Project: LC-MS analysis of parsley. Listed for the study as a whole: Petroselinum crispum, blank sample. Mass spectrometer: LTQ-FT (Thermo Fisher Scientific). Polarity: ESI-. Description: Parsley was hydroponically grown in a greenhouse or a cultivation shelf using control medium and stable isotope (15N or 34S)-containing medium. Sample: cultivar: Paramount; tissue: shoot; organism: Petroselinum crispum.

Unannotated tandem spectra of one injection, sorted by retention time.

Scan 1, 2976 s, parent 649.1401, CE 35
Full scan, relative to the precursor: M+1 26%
473.3307[1.000]
631.3829[0.860]
590.2606[0.776]
608.3243[0.553]
632.4330[0.551]
613.2849[0.359]
607.2186[0.340]
587.5209[0.253]
614.4552[0.252]
606.2579[0.226]
605.0380[0.209]
589.3370[0.208]
588.4380[0.198]
474.4150[0.188]
596.4218[0.102]
571.5865[0.102]
335.1547[0.087]
635.1961[0.082]
446.2304[0.081]
493.1938[0.073]
569.4440[0.071]
293.2439[0.064]

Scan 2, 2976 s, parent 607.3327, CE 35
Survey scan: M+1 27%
269.0808[1.000]
271.0974[0.853]
565.3575[0.829]
270.1410[0.797]
475.2177[0.708]
547.3246[0.457]
564.5711[0.176]
473.3057[0.162]
474.1556[0.162]
445.1673[0.111]
561.2415[0.059]
545.3177[0.048]
546.1299[0.046]
563.3038[0.043]
457.2571[0.036]
339.2259[0.035]
463.4024[0.034]
566.3318[0.027]
312.2438[0.025]
430.3093[0.025]
487.1611[0.024]
529.5035[0.023]

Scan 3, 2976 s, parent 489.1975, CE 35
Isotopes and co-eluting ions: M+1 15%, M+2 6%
285.1685[1.000]
443.2706[0.564]
284.0933[0.171]
447.2294[0.053]
471.4748[0.048]
429.2224[0.039]
401.2793[0.039]
291.1360[0.028]
470.4585[0.021]

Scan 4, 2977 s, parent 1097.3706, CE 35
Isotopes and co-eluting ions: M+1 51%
921.8937[1.000]
922.6617[0.637]
1080.4888[0.518]
887.3477[0.258]
447.2658[0.175]
564.5297[0.097]
631.3350[0.097]
565.4297[0.093]
1068.3114[0.065]
723.7023[0.060]
964.9513[0.056]
762.4610[0.052]
455.0264[0.048]
1066.7966[0.046]
1003.4060[0.044]
592.2161[0.042]
703.3142[0.032]
580.4816[0.023]
483.3994[0.020]

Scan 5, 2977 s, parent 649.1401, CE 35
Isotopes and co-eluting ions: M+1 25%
631.3976[1.000]
473.5798[0.993]
590.3044[0.589]
632.3031[0.537]
608.3976[0.530]
589.3016[0.371]
474.4443[0.267]
588.2845[0.249]
587.2346[0.236]
607.6896[0.162]
613.3843[0.151]
524.3792[0.137]
513.1348[0.129]
575.3407[0.119]
605.7559[0.107]
455.4307[0.104]
606.4843[0.095]
541.3441[0.087]
456.4957[0.078]
612.1092[0.077]
508.2277[0.073]
571.2459[0.067]

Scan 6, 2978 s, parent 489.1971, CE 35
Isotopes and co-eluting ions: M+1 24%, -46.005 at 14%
285.0603[1.000]
443.3252[0.166]
429.2064[0.054]
471.4053[0.049]
283.9917[0.048]
470.1924[0.025]
255.1317[0.023]

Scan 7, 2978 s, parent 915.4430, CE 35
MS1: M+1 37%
871.3664[1.000]
870.5714[0.471]
897.5734[0.464]
777.2157[0.227]
892.9137[0.210]
783.2416[0.147]
467.3032[0.137]
879.4271[0.125]
791.2391[0.116]
828.7706[0.102]
398.1799[0.096]
895.1970[0.095]
885.4109[0.090]
739.6480[0.086]
741.2794[0.083]
735.8201[0.080]
615.0237[0.075]
605.0172[0.071]
883.5176[0.071]
624.1220[0.070]
810.3723[0.070]
736.4218[0.068]

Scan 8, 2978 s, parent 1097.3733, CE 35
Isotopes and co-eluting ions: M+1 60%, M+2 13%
921.7042[1.000]
922.6383[0.724]
1054.4464[0.326]
1035.9858[0.179]
717.7310[0.116]
890.4513[0.093]
739.0193[0.070]
627.4561[0.067]
1079.9086[0.056]
1012.5538[0.052]
568.5504[0.047]
1068.6134[0.046]
1080.6116[0.046]
1027.0286[0.045]
662.1979[0.033]
728.3398[0.026]
1008.7830[0.025]
904.3495[0.024]
483.3765[0.024]

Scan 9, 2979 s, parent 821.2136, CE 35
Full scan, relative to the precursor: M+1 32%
778.3220[1.000]
779.2880[0.993]
777.6579[0.148]
805.1149[0.074]
702.2429[0.028]

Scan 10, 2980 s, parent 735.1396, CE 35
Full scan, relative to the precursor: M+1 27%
647.2347[1.000]
690.9791[0.034]

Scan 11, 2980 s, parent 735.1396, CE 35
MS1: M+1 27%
648.2075[1.000]
647.3471[0.255]
691.5593[0.053]
717.5165[0.043]
559.4407[0.027]
563.4077[0.027]

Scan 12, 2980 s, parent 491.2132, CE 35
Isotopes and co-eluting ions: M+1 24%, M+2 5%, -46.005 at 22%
445.4023[1.000]
444.7798[0.145]
431.3026[0.058]
473.2956[0.037]
287.1873[0.023]

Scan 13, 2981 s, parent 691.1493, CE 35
590.4360[1.000]
545.3576[0.621]
647.3666[0.533]
591.3753[0.254]
673.3236[0.211]
563.3074[0.171]
659.3453[0.143]
649.5056[0.109]
646.1916[0.107]
672.4133[0.107]
515.4497[0.101]
663.2628[0.096]
528.0624[0.079]
631.2355[0.067]
612.3792[0.066]
658.6852[0.062]
552.3951[0.058]
268.8680[0.052]
449.7003[0.043]
630.5560[0.043]
334.4096[0.042]
529.7212[0.039]

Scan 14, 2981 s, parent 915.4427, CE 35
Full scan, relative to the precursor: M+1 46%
871.4494[1.000]
870.4373[0.141]
753.3594[0.109]
843.5078[0.094]
800.2103[0.075]
897.1492[0.064]
790.3718[0.060]
417.3331[0.059]
573.5364[0.057]
794.9818[0.055]
869.2049[0.051]
345.1818[0.048]
784.4334[0.046]
855.4116[0.044]
810.6817[0.042]
418.3063[0.041]
839.2295[0.039]
767.5211[0.037]
879.1476[0.037]
630.4893[0.037]
661.3873[0.036]
563.6200[0.035]

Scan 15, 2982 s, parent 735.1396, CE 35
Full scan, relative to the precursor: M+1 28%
647.2193[1.000]
690.8890[0.056]

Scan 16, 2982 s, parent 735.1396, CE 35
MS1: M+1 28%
647.1874[1.000]
648.1714[0.107]
691.2991[0.073]
563.3859[0.021]

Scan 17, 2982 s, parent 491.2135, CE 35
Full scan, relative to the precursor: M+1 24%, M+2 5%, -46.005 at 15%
445.2281[1.000]
473.3224[0.053]
431.2164[0.043]
287.1225[0.032]

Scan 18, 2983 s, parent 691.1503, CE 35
590.3554[1.000]
589.3773[0.219]
563.3152[0.178]
545.3085[0.114]
673.4943[0.074]
591.3757[0.066]
631.4810[0.063]
269.1876[0.061]
646.8657[0.058]
659.3370[0.046]
511.1605[0.031]
469.3118[0.031]
637.3321[0.028]
529.5269[0.022]

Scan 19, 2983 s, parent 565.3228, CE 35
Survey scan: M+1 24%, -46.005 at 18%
269.0459[1.000]
271.1352[0.609]
270.0534[0.600]
433.2797[0.353]
505.4296[0.102]
445.3710[0.102]
432.1596[0.086]
271.8908[0.081]
521.2724[0.065]
415.3790[0.062]
403.4069[0.055]
547.4901[0.049]
312.9657[0.048]
311.2997[0.046]
519.2723[0.040]
421.3052[0.033]
475.4538[0.029]
203.2093[0.028]
492.7052[0.027]
537.4166[0.023]
227.2716[0.021]
503.5953[0.021]

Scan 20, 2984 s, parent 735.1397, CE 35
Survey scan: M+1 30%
561.3368[1.000]
649.1740[0.526]
719.5349[0.114]
693.3312[0.108]
647.3656[0.077]
615.1398[0.075]
293.2729[0.073]
648.2846[0.065]
718.6895[0.053]
617.2361[0.046]
471.4807[0.037]
695.2429[0.031]
381.2656[0.029]
565.2126[0.028]
607.4024[0.026]
575.3168[0.026]
675.7670[0.024]
309.3503[0.023]
543.8748[0.021]

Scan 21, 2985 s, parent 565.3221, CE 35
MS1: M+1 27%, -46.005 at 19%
269.2468[1.000]
270.2535[0.708]
271.2498[0.611]
433.2498[0.263]
505.3635[0.218]
311.2077[0.108]
445.1362[0.080]
426.7812[0.063]
492.5399[0.061]
547.3305[0.060]
313.1266[0.057]
523.4623[0.050]
431.1821[0.048]
423.3177[0.040]
397.3112[0.040]
416.7060[0.039]
293.1638[0.035]
504.3465[0.030]
371.3691[0.027]
370.4013[0.026]
258.2533[0.025]
431.8942[0.024]

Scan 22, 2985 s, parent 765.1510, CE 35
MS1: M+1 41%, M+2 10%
677.2483[1.000]
519.2422[0.081]
721.3178[0.062]
720.4598[0.061]
679.3763[0.047]
746.2272[0.038]
617.3093[0.035]
747.3790[0.031]

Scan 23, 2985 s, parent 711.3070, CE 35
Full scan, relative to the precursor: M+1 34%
651.4803[1.000]
693.5171[0.612]
650.5107[0.499]
669.2185[0.480]
668.5182[0.392]
396.3843[0.377]
667.3538[0.369]
535.3246[0.348]
399.1702[0.340]
422.3630[0.306]
485.1532[0.277]
625.2674[0.276]
692.7086[0.262]
491.3745[0.212]
376.4334[0.210]
534.4031[0.202]
537.2372[0.197]
347.3248[0.190]
691.6961[0.174]
417.4152[0.163]
488.3410[0.157]
507.2693[0.144]

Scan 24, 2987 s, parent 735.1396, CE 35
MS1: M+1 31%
561.2852[1.000]
649.4147[0.323]
719.3709[0.138]
381.1741[0.095]
693.1630[0.080]
648.6669[0.069]
259.2915[0.061]
707.5651[0.050]
615.2236[0.049]
469.2449[0.044]
563.3686[0.040]
695.3016[0.039]
293.2424[0.034]
647.3503[0.029]
617.7316[0.027]
701.3763[0.026]
574.6804[0.022]
689.4573[0.021]

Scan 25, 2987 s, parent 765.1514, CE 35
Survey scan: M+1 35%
677.1578[1.000]
720.4598[0.106]
721.2702[0.079]
746.3887[0.047]
617.3213[0.046]
747.3776[0.033]
519.2851[0.031]
679.3923[0.027]
719.7746[0.024]

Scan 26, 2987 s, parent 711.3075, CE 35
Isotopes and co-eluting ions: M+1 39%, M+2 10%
535.4748[1.000]
534.4949[0.822]
665.2422[0.676]
693.4243[0.546]
614.6494[0.520]
667.7223[0.460]
668.5613[0.414]
633.2579[0.378]
667.0790[0.375]
669.3869[0.374]
663.6334[0.353]
592.5117[0.312]
300.2789[0.302]
650.5508[0.301]
488.3982[0.271]
443.6564[0.224]
549.4980[0.222]
651.4883[0.190]
381.8834[0.188]
662.3563[0.180]
399.1519[0.175]
656.4980[0.167]

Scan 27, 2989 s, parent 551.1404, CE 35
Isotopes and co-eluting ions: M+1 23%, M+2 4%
404.3259[1.000]
532.6958[0.961]
533.4357[0.713]
491.4664[0.443]
405.0458[0.354]
394.2264[0.351]
518.2265[0.340]
517.3552[0.311]
507.2280[0.284]
506.4480[0.280]
505.3500[0.253]
392.7059[0.245]
445.2157[0.219]
425.1277[0.206]
481.1947[0.201]
381.9886[0.189]
175.0510[0.170]
269.2089[0.149]
472.6627[0.144]
490.4500[0.130]
519.4407[0.099]
521.2727[0.078]

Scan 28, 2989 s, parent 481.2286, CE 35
173.0789[1.000]
317.2430[0.684]
257.1143[0.592]
163.0191[0.494]
421.1960[0.434]
197.0992[0.381]
463.2993[0.368]
305.2468[0.313]
435.2663[0.291]
215.0312[0.220]
175.0121[0.191]
445.2572[0.160]
221.2210[0.150]
363.2473[0.118]
239.0117[0.111]
437.1707[0.091]
401.4934[0.088]
211.1106[0.062]
187.0156[0.052]
390.0476[0.049]
227.1683[0.045]
375.3451[0.045]

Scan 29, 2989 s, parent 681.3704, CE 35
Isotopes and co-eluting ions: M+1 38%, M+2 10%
663.4127[1.000]
505.3750[0.561]
651.4688[0.270]
343.2846[0.218]
621.3784[0.182]
601.5615[0.180]
313.3057[0.123]
619.4988[0.059]
487.2213[0.052]
645.5053[0.045]
662.3234[0.044]
545.3189[0.041]
279.1867[0.035]
337.0831[0.034]
563.4724[0.029]
575.2556[0.028]
637.2032[0.024]
393.6627[0.024]
648.1893[0.023]
644.7225[0.021]

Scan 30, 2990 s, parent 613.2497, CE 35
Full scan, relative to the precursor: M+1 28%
275.2581[1.000]
443.2372[0.487]
557.2448[0.173]
437.3354[0.166]
337.1985[0.157]
257.2057[0.124]
595.3320[0.117]
277.1752[0.058]
457.3298[0.043]
510.3385[0.041]
467.3436[0.038]
192.9747[0.037]
355.2174[0.031]
468.4068[0.030]
219.1856[0.025]
293.3410[0.025]
594.4599[0.024]
401.1929[0.024]
550.3766[0.023]
493.1789[0.023]
217.1478[0.021]
